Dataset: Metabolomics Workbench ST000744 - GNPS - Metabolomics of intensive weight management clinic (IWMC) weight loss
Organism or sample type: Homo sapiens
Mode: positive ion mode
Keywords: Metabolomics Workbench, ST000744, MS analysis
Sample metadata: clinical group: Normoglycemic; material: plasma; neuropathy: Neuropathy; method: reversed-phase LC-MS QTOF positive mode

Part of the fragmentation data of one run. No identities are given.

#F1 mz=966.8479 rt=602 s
88.112 14
373.211 1
374.217 1
603.529 1
653.558 1
655.576 1
664.493 1
688.502 1
949.771 1
966.848 100

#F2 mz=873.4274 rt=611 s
573.488 30
574.491 34
575.501 100
576.505 81
578.521 22
599.502 83
600.506 72
601.520 20
602.521 29
856.746 86

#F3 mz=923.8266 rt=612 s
576.507 59
578.523 52
601.520 48
602.523 83
603.535 53
604.538 92
624.507 69
626.523 46
650.523 41
906.764 100

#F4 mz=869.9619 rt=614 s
549.478 41
550.480 33
553.501 41
573.482 100
575.485 75
576.535 33
577.504 42
597.476 77
599.525 26
811.599 40

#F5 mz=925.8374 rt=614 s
577.516 30
578.524 71
579.527 100
580.530 64
625.513 33
626.522 39
628.539 41
651.528 28
652.531 27
908.777 84

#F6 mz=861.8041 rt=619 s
561.490 45
562.489 81
563.502 52
564.507 100
576.508 50
587.505 31
588.504 73
602.520 78
604.540 42
843.839 33

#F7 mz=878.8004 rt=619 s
577.514 8
578.517 12
579.523 10
580.532 7
581.533 5
603.528 7
604.533 10
605.535 7
861.776 3
878.789 100

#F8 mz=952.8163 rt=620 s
602.521 4
603.532 4
604.543 4
605.548 3
652.537 7
653.538 10
654.556 3
655.559 4
935.801 12
952.827 100

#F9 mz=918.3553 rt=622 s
611.923 4
612.886 31
613.891 100
614.900 32
915.421 4
918.353 82

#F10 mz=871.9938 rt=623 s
574.495 26
575.491 69
575.513 37
577.522 37
599.510 85
600.507 26
601.518 35
854.726 100
854.799 21
855.738 29

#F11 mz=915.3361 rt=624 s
609.868 10
610.873 64
611.880 65
612.886 49
613.892 23
614.896 3
915.334 100

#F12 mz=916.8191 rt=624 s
610.874 4
611.881 41
612.886 100
613.892 68
614.897 10
916.821 24

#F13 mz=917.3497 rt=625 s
611.881 22
612.885 89
613.892 70
614.898 15
914.415 3
917.346 100

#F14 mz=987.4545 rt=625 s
88.113 81
880.759 4
905.756 100
929.760 19
984.276 6

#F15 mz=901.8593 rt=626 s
578.524 23
599.505 28
600.508 51
601.519 74
602.522 100
603.535 64
604.538 91
627.536 14
628.540 31
884.781 76

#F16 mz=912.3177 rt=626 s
591.535 29
607.854 17
608.862 20
609.868 19
610.872 14
611.875 11
613.519 8
625.518 7
894.863 15
912.320 100

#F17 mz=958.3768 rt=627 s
59.062 3
88.114 2
102.127 2
611.553 1
958.373 100

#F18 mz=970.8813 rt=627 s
88.112 13
845.544 1
970.885 100

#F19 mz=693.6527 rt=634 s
369.351 25
370.353 100
371.358 99
372.360 44
676.595 4

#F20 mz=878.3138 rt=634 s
576.508 8
577.518 64
578.521 100
579.525 40
580.537 7
603.535 42
604.538 78
605.542 33
860.781 5
861.784 4

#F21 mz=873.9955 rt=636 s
573.472 16
574.477 16
574.494 23
575.503 89
576.511 100
577.514 21
599.520 26
600.507 78
601.512 23
856.743 46

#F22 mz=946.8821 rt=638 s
88.113 10
279.162 1
601.520 1
610.866 1
611.867 1
612.895 1
642.935 3
643.940 4
644.944 2
946.879 100

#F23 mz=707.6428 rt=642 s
59.061 17
410.380 2
690.701 1
690.736 7
690.770 1
707.652 100

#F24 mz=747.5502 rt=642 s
135.115 4
147.114 6
161.132 6
189.158 6
273.260 5
319.195 100
369.353 85
379.204 13
379.222 31
379.284 26

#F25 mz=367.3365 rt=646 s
88.113 100
89.116 33
322.307 4
367.337 32

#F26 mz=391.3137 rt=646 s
149.023 100
167.034 12
279.160 8

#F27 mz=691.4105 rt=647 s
301.140 30
369.353 67
370.356 90
413.267 100

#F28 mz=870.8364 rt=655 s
551.516 5
573.498 6
575.502 10
579.532 12
580.540 32
581.541 79
582.545 100
583.550 60
599.502 6
853.714 9

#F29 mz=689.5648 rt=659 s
369.352 21
370.357 23
647.562 1
647.583 1
648.579 30
672.591 1
689.573 100

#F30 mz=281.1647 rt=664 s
121.029 3
122.031 3
149.022 59
150.026 82
151.028 100
206.087 6
207.093 18
281.165 21

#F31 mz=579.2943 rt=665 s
301.141 100
579.297 17

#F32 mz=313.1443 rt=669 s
91.054 73
105.029 5
149.022 100
205.086 34
263.232 4
269.032 7
281.246 4
296.198 4
313.144 42

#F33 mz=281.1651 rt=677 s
121.028 4
149.023 56
150.026 81
151.028 100
205.085 3
206.089 8
207.092 18
281.165 23

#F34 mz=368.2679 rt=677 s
88.113 100
89.115 42
90.118 7
199.965 4
323.311 4
368.266 55

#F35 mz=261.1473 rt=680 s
98.976 100
99.980 29
140.001 24
141.006 21
159.032 27
160.003 17
160.035 15
201.061 19
220.027 15
242.969 53

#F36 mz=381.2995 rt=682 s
60.083 5
102.128 100
103.131 37

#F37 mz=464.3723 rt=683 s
74.097 37
338.998 2
360.035 3
377.237 3
429.086 3
431.096 4
447.169 3
464.374 100

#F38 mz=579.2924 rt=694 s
301.141 100
579.291 21

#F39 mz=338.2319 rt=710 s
59.062 100
60.065 19
60.083 30
88.112 5
149.023 10
256.260 3
278.935 5
279.159 9
303.305 4
321.315 10

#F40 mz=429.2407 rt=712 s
88.113 2
163.110 2
165.090 14
177.091 1
205.125 1
219.136 2
324.967 4
371.163 3
383.329 3
429.241 100

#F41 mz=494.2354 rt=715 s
102.128 38
103.131 18
167.993 6
277.216 6
293.193 5
295.227 5
309.247 4
325.219 5
476.230 65
494.240 100

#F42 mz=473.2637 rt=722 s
59.062 12
88.114 3
301.143 5
412.951 2
413.267 58
414.273 5
473.266 100
